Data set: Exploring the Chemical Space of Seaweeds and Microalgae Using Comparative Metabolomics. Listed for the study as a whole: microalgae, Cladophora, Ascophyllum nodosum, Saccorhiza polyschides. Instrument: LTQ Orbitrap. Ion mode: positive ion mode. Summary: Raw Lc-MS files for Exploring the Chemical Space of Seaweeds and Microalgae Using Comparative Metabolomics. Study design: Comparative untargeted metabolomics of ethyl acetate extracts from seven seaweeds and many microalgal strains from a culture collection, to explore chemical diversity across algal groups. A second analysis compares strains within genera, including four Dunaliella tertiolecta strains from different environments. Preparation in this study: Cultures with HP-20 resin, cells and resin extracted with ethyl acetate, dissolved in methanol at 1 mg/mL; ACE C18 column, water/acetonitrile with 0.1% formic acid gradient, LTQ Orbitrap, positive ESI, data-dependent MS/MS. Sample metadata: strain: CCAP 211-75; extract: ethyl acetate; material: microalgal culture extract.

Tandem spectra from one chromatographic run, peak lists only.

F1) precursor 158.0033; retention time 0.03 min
63.072;4 63.909;4 78.997;12 86.084;6 97.008;15 105.855;4 106.992;24 115.948;4 125.003;14 158.003;100

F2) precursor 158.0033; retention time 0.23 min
97.008;17 106.992;26 107.869;5 123.855;4 125.003;13 125.853;6 130.008;5 143.812;5 150.810;5 158.003;100

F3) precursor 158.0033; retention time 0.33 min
54.920;4 70.047;4 75.911;5 78.997;7 92.111;4 97.008;17 106.992;22 125.003;21 158.003;100

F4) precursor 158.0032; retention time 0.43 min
78.997;5 97.008;14 106.992;27 107.910;5 110.967;4 118.969;4 125.003;11 130.009;8 143.186;5 158.003;100

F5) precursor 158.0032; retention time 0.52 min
59.892;6 63.086;6 70.050;6 78.997;8 97.008;19 106.992;23 124.894;6 125.002;18 144.996;5 158.003;100

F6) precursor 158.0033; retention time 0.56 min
51.976;5 57.922;5 66.886;5 78.997;9 97.008;16 106.992;26 107.977;5 113.115;5 125.003;22 158.003;100

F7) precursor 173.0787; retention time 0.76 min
112.943;4 131.930;13 149.940;12 173.078;100

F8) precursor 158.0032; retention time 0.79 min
78.997;9 80.976;7 82.006;6 97.008;12 106.992;22 125.003;13 143.909;6 146.019;7 155.085;7 158.003;100

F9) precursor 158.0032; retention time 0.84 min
62.908;5 73.042;5 97.008;26 106.992;25 114.969;5 125.002;18 125.852;8 128.131;6 148.189;5 158.003;100

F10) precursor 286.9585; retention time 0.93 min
125.000;18 160.977;20 186.993;19 188.989;11 205.049;48 205.134;14 222.969;55 224.966;100 284.068;23 286.958;20

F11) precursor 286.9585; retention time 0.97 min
125.000;17 160.977;22 186.992;13 204.961;11 205.048;44 222.969;52 224.966;100 268.152;9 284.067;28 286.959;10

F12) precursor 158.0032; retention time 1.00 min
78.997;7 95.911;6 97.008;15 106.992;26 118.105;7 125.002;16 125.847;7 127.910;5 130.008;8 158.003;100

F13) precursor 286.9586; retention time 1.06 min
125.000;26 125.843;10 160.977;17 186.992;12 204.960;11 205.046;51 205.130;9 222.969;46 224.966;100 284.067;26

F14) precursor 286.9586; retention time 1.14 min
125.000;23 160.977;14 186.993;14 204.960;11 205.044;50 205.129;10 222.969;43 224.966;100 233.059;8 284.067;27

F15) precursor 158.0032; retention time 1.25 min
54.975;4 58.907;5 74.025;6 75.926;4 78.997;6 83.988;5 97.008;14 106.992;22 125.003;19 158.003;100

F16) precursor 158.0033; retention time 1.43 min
63.078;4 70.931;5 78.997;8 89.898;5 97.008;9 106.992;23 110.088;6 125.003;15 158.003;100

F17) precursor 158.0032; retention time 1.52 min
62.888;5 73.886;6 78.997;8 94.969;6 97.008;20 106.992;23 125.003;16 128.864;6 130.869;6 158.003;100

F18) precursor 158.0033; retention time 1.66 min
50.931;4 78.997;6 87.015;5 92.035;4 97.008;15 97.117;5 106.992;25 125.003;19 158.003;100

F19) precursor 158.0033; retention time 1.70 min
54.027;4 75.021;4 78.997;6 97.008;8 106.992;22 113.970;4 115.957;5 125.003;16 125.922;5 158.003;100

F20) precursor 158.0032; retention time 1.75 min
65.994;5 67.065;5 68.990;5 91.004;6 93.093;5 97.008;13 106.992;19 107.050;5 125.003;13 158.003;100

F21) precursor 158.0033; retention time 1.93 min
58.976;5 66.064;5 97.008;14 106.992;17 110.971;5 113.013;6 121.094;6 125.003;21 148.019;5 158.003;100

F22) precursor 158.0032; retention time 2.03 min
52.012;6 87.996;6 93.907;6 94.878;7 97.008;12 106.992;31 123.130;5 125.002;16 128.112;6 158.003;100

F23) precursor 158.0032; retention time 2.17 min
56.932;5 71.017;7 79.985;5 97.008;14 106.992;32 115.119;5 125.003;14 139.061;5 146.810;5 158.003;100

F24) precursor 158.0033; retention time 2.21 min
57.046;5 78.997;7 80.964;5 97.008;11 106.992;24 111.961;6 125.003;14 128.898;5 135.003;5 158.003;100

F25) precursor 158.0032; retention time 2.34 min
78.997;6 92.124;6 97.008;15 106.992;27 108.927;6 125.003;14 125.844;6 125.949;6 130.008;6 158.003;100

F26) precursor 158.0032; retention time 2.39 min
58.081;5 64.993;6 78.997;9 97.008;14 106.915;5 106.992;24 125.003;18 135.945;6 144.938;5 158.003;100

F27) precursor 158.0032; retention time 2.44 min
63.995;6 65.021;5 72.932;7 97.008;19 106.992;26 118.101;6 125.003;23 127.012;6 154.874;5 158.003;100

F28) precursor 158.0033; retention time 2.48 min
54.945;6 78.997;11 97.008;12 106.992;32 120.856;6 125.003;16 135.096;7 143.092;6 149.961;6 158.003;100

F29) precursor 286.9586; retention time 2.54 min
125.000;24 160.977;26 186.992;12 195.088;11 204.960;12 205.046;55 222.969;39 224.966;100 284.067;24 286.957;11

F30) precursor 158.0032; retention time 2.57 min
65.920;5 76.017;5 76.025;6 97.008;14 103.033;5 106.992;27 125.003;13 142.179;5 145.909;5 158.003;100

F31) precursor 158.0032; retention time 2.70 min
78.097;5 78.997;9 81.055;6 97.008;19 98.097;6 105.922;5 106.992;24 111.059;7 125.002;20 158.003;100

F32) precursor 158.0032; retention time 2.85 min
50.904;6 60.018;5 73.002;5 73.003;6 97.008;10 106.992;30 125.003;20 125.838;6 141.038;6 158.003;100

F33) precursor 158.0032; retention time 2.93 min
78.997;14 97.008;17 100.849;6 102.866;7 106.992;25 107.088;6 114.087;6 125.003;16 126.993;7 158.003;100

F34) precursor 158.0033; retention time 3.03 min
54.023;6 68.914;6 78.997;10 79.905;6 81.992;6 97.008;13 106.992;27 125.003;19 125.021;7 158.003;100

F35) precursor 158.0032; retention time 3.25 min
59.061;6 97.008;15 102.097;5 106.992;24 123.002;6 125.002;15 130.007;7 137.154;5 148.849;7 158.003;100

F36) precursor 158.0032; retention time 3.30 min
51.070;5 97.007;10 106.992;21 125.003;14 158.003;100

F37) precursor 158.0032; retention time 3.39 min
71.017;6 78.997;10 97.008;15 98.110;6 99.998;6 106.992;26 113.848;6 125.003;16 126.908;6 158.003;100

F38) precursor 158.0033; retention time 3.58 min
60.029;6 75.996;6 78.997;12 79.099;6 97.008;12 106.992;31 109.915;6 125.003;13 130.008;7 158.003;100

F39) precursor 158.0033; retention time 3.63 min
69.078;8 71.973;8 78.997;9 97.008;18 106.992;37 125.003;20 125.846;7 130.008;8 143.036;6 158.003;100

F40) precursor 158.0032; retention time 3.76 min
51.984;6 66.060;5 91.129;6 97.008;15 97.909;7 103.961;7 106.992;29 125.002;17 125.850;6 158.003;100

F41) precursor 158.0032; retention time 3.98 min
79.038;6 93.130;6 97.008;10 104.043;5 106.992;26 113.056;6 125.002;17 125.845;8 158.003;100

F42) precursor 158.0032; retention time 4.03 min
76.951;7 78.997;12 97.008;15 100.014;7 106.992;39 111.964;9 116.009;7 125.003;21 137.133;7 158.003;100

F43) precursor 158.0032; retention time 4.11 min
52.047;6 65.891;5 85.055;7 97.008;16 106.992;22 125.003;14 125.878;7 128.037;6 153.939;8 158.003;100

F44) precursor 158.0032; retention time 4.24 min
51.976;6 77.042;6 78.997;9 86.064;5 88.888;5 97.008;11 106.992;23 124.979;7 125.003;18 158.003;100

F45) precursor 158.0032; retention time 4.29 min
58.013;6 69.935;6 89.058;6 97.008;15 106.992;29 125.003;21 135.898;6 142.110;7 149.927;7 158.003;100

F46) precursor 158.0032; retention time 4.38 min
62.923;6 73.029;6 97.008;11 106.992;28 125.003;13 144.033;6 145.145;6 148.919;7 149.006;6 158.003;100

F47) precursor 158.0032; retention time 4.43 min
63.002;6 89.928;6 97.008;13 106.992;22 118.990;6 124.159;7 125.003;14 143.106;7 145.060;9 158.003;100

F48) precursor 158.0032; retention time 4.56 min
68.959;5 77.013;6 88.092;5 97.008;12 106.992;26 112.033;6 118.110;6 125.003;17 129.944;6 158.003;100

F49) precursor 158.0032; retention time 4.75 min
56.016;6 66.999;7 71.006;7 97.008;8 106.992;27 116.139;7 125.002;20 158.003;100

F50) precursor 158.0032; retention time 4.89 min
53.029;7 77.884;6 78.997;8 97.008;17 102.854;6 106.992;20 111.017;6 118.107;6 125.003;15 158.003;100

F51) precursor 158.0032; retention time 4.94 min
56.973;6 79.949;6 83.999;5 97.874;5 106.881;5 106.992;17 111.922;6 125.003;11 140.029;6 158.003;100

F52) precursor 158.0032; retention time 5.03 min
67.987;6 78.997;7 84.092;6 97.008;17 106.992;23 112.123;8 121.877;8 125.003;12 145.972;6 158.003;100

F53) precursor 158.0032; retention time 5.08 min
63.986;6 75.954;5 77.881;6 92.858;7 106.992;23 125.003;12 125.069;7 128.900;6 131.091;7 158.003;100

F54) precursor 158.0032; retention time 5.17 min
71.017;6 76.912;6 78.997;10 97.008;12 106.992;22 125.002;11 125.852;9 125.978;8 158.003;100

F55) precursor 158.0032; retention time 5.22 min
78.997;8 97.007;11 101.951;6 106.992;28 119.140;6 125.003;13 130.008;8 149.164;6 151.090;8 158.003;100

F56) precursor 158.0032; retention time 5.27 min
69.882;6 93.870;6 97.007;19 104.987;6 106.992;24 111.981;7 125.003;16 130.008;7 134.148;6 158.003;100

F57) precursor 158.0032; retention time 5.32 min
56.012;6 59.068;6 77.042;6 78.997;7 97.008;11 104.889;6 106.992;25 121.969;6 125.003;14 158.003;100

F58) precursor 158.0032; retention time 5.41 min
51.914;7 51.933;6 54.983;7 78.997;8 81.954;7 97.008;12 106.992;24 125.002;14 127.158;7 158.003;100

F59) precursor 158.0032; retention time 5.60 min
65.005;7 78.997;9 82.019;7 97.008;12 102.043;7 106.992;21 125.003;12 142.116;7 153.997;7 158.003;100

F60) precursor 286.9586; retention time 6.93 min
125.000;22 160.977;22 186.992;26 188.990;9 205.036;58 205.121;12 209.970;9 222.969;50 224.966;100 284.067;25

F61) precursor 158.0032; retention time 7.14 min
64.959;7 71.960;6 87.045;6 97.008;13 106.992;17 124.103;6 125.003;11 154.908;6 155.917;7 158.003;100

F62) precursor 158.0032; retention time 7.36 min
84.015;7 90.118;6 94.999;6 97.008;10 106.992;29 109.138;6 125.002;12 125.850;7 129.125;7 158.003;100

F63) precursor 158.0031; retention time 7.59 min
100.951;7 102.031;8 104.018;8 106.992;20 124.059;8 125.003;11 131.956;8 142.880;7 149.190;9 158.003;100

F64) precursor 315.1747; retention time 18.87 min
117.070;100 193.101;16 200.798;4 204.959;5 205.035;6 205.043;21 249.880;4 251.928;4 274.247;4 284.067;11

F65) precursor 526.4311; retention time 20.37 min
165.905;5 204.950;5 205.035;27 251.921;5 274.249;5 284.067;15 327.201;100 389.463;10 391.284;16 472.438;7

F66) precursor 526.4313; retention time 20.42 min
205.035;32 249.885;6 274.251;6 284.067;17 302.358;6 327.201;100 335.023;6 389.462;13 418.490;7 472.433;6

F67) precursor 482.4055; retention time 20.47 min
205.030;11 205.039;25 205.126;6 283.176;100 284.067;13 373.314;7 389.419;6 389.456;11 391.284;24 472.479;6

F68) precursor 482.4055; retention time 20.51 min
205.029;10 205.038;28 205.124;5 264.713;5 283.175;100 284.068;14 373.326;7 389.449;11 391.284;27 417.813;5

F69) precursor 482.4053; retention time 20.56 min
205.039;35 255.747;5 283.175;100 284.067;17 329.074;8 373.306;6 389.436;15 391.284;36 447.902;6 472.471;8

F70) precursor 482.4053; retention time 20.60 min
205.027;10 205.036;32 251.932;8 283.175;100 284.066;17 329.053;8 373.303;8 389.388;8 389.447;11 418.513;9

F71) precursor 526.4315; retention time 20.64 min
205.037;25 205.121;6 251.925;5 284.066;12 327.201;100 373.312;5 389.468;9 391.282;21 447.861;5 472.465;5

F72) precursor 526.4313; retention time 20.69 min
174.958;5 205.034;29 251.927;7 284.066;14 327.201;100 389.416;6 389.441;7 389.470;7 391.284;21 472.478;7

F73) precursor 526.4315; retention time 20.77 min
180.814;5 204.945;7 205.022;6 205.031;24 205.116;6 284.066;14 327.201;100 373.315;5 389.448;7 391.284;20

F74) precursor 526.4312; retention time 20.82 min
199.044;5 205.025;8 205.034;25 279.796;5 284.067;15 327.201;100 335.061;7 373.324;7 389.420;9 472.490;6

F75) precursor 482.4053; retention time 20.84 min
188.162;6 205.029;34 274.282;5 283.175;100 284.067;16 335.065;6 389.422;8 389.454;6 405.447;5 472.497;8

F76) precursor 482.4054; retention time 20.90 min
205.019;5 205.027;8 205.037;22 249.910;6 251.887;7 283.175;100 284.067;11 389.460;9 391.284;27 472.490;6

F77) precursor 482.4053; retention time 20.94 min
199.026;5 204.948;5 205.034;23 274.274;7 283.175;100 284.067;18 335.056;5 389.455;10 391.284;30 472.484;6

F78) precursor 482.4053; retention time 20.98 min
143.826;7 205.033;35 205.119;9 258.769;7 274.280;8 283.175;100 284.066;16 389.455;13 391.284;35 472.490;8

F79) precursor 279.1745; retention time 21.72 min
133.065;100 149.023;21 152.156;5 173.095;6 199.050;6 205.036;39 205.120;8 250.077;6 274.243;6 279.174;14

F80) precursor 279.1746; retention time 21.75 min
84.050;5 99.898;4 133.065;100 149.023;16 161.825;4 167.925;4 205.036;33 205.121;6 220.082;4 279.174;11

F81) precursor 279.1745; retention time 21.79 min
71.953;6 125.861;5 133.065;100 149.023;17 159.000;6 205.036;39 205.084;5 258.714;6 274.271;6 279.174;12

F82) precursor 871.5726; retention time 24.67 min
274.250;3 284.067;7 328.998;3 389.449;5 391.284;11 472.436;3 533.253;6 593.274;10 644.836;5 871.570;100

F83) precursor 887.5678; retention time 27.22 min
249.878;9 284.067;22 329.060;10 373.276;9 389.444;9 389.479;12 391.284;25 472.429;10 644.951;9 887.566;100

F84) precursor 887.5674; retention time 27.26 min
284.067;20 389.440;12 391.284;17 418.483;7 472.422;9 560.030;7 644.945;9 695.169;6 839.867;7 887.566;100

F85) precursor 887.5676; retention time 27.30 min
284.067;22 302.362;8 329.040;8 389.474;10 391.283;22 537.536;8 550.155;7 644.922;11 715.645;7 887.566;100

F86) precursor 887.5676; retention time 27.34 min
284.066;21 302.362;7 349.996;7 373.284;8 391.284;18 418.494;11 537.522;7 644.924;8 840.901;7 887.566;100

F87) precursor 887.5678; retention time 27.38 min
284.067;17 329.028;7 335.001;6 373.256;7 389.472;13 391.285;16 472.398;9 644.893;8 715.587;7 887.566;100

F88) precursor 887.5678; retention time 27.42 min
284.067;19 302.343;6 329.023;6 389.374;6 389.419;9 389.440;10 391.285;20 472.414;7 700.138;6 887.566;100

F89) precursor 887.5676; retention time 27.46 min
249.893;5 284.067;16 373.295;6 389.426;8 389.452;6 389.476;6 391.284;12 472.454;6 644.886;7 887.566;100

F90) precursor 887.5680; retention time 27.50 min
251.913;7 274.244;10 284.066;18 329.026;8 389.453;14 391.284;16 391.335;7 472.428;9 644.894;11 887.565;100

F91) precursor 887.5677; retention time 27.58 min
284.067;15 302.343;6 335.007;7 389.458;13 391.284;17 418.469;7 558.953;6 644.859;7 753.494;6 887.566;100

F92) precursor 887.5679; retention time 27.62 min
250.017;7 284.067;24 335.033;7 389.434;13 391.283;17 418.497;7 441.728;7 644.869;9 764.151;7 887.566;100

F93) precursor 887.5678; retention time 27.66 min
274.243;7 284.067;14 389.476;8 391.283;15 418.479;8 453.345;6 644.855;10 807.019;6 820.174;6 887.565;100

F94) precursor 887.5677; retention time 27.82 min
284.066;18 373.307;8 389.465;17 391.285;11 472.468;9 644.823;12 751.831;7 807.027;8 840.902;9 887.566;100

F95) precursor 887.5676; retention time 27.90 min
284.067;18 329.009;8 389.454;11 391.283;11 418.474;8 472.419;11 644.853;8 715.626;7 840.889;7 887.566;100

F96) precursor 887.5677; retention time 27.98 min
251.883;7 284.067;19 335.012;7 389.405;8 389.460;11 391.284;7 418.474;7 472.422;8 644.817;12 887.565;100

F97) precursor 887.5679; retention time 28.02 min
284.067;15 389.420;7 389.445;11 389.470;7 391.284;8 644.880;7 807.036;8 823.031;6 872.777;6 887.565;100

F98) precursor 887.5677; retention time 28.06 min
251.900;7 284.067;20 389.442;12 391.284;12 418.496;11 472.442;10 644.868;9 655.926;7 807.040;9 887.565;100

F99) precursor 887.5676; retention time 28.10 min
274.253;7 284.067;14 302.366;5 373.291;7 389.462;13 391.283;10 394.460;5 644.871;7 840.873;5 887.565;100

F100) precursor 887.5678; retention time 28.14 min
249.885;7 284.067;18 391.285;11 418.492;6 472.437;8 537.532;7 591.258;8 644.873;8 807.033;7 887.566;100

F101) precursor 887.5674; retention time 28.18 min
274.251;7 284.067;17 290.021;6 329.029;7 389.472;11 391.284;8 418.494;10 527.104;7 807.046;6 887.566;100

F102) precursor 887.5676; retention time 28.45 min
284.067;19 373.265;7 389.435;9 391.285;11 418.473;7 472.416;8 644.808;6 807.041;9 839.863;8 887.565;100

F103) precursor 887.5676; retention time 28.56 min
251.871;7 284.067;15 335.020;6 389.441;11 391.283;10 537.518;6 591.259;6 817.648;6 877.837;6 887.565;100

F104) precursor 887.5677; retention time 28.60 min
251.874;6 284.067;17 328.979;6 389.464;10 391.283;12 418.450;6 472.394;7 644.792;7 839.806;8 887.565;100

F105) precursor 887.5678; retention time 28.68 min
284.067;15 302.360;6 391.283;11 472.438;6 537.532;7 591.253;6 644.802;7 724.456;5 788.931;5 887.566;100

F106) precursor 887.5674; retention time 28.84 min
249.877;7 274.242;7 284.067;16 391.283;8 418.483;7 537.509;6 644.797;8 839.854;7 864.515;6 887.567;100

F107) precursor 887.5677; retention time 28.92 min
284.067;14 373.313;5 389.463;12 391.284;5 472.474;6 644.825;5 788.955;5 840.912;5 846.821;4 887.565;100

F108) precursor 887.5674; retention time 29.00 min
284.067;11 389.439;11 391.284;5 472.438;7 584.067;5 591.259;6 644.789;7 750.380;5 807.053;6 887.566;100

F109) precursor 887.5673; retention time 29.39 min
284.067;15 329.003;6 389.454;11 391.284;10 537.592;7 591.260;6 644.839;8 715.729;7 820.186;6 887.565;100

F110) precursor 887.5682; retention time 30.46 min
274.265;5 284.067;12 389.460;7 391.284;23 418.489;6 472.437;5 751.996;6 752.455;6 807.092;6 887.566;100

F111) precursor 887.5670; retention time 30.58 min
284.066;12 302.356;8 373.277;5 389.462;11 391.282;5 472.431;5 591.257;6 644.877;7 807.077;6 887.566;100

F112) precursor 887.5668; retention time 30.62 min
284.066;13 329.023;5 389.471;11 472.454;8 591.261;5 644.883;7 719.233;5 746.665;5 839.907;6 887.565;100

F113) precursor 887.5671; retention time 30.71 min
249.909;4 284.067;11 335.050;5 389.475;10 472.474;5 591.257;5 644.929;7 715.694;6 807.079;4 887.565;100

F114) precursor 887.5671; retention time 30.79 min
274.262;6 284.067;14 335.041;6 389.426;8 389.456;10 418.514;7 472.457;6 644.966;8 807.092;6 887.566;100

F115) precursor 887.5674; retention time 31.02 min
249.891;5 251.909;5 284.067;12 329.022;5 389.458;11 472.450;6 591.259;8 644.886;8 752.025;5 887.565;100

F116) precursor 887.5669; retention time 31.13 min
284.067;12 302.369;5 389.456;14 418.504;5 472.447;7 593.891;4 644.863;8 768.238;5 885.144;5 887.565;100

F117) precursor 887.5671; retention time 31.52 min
284.067;16 329.029;8 373.298;7 389.451;14 418.506;8 644.893;9 743.621;6 807.111;7 840.899;9 887.566;100

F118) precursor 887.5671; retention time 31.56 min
251.915;8 284.066;15 302.363;5 373.286;6 389.468;11 472.437;7 644.905;10 807.097;8 857.502;6 887.565;100
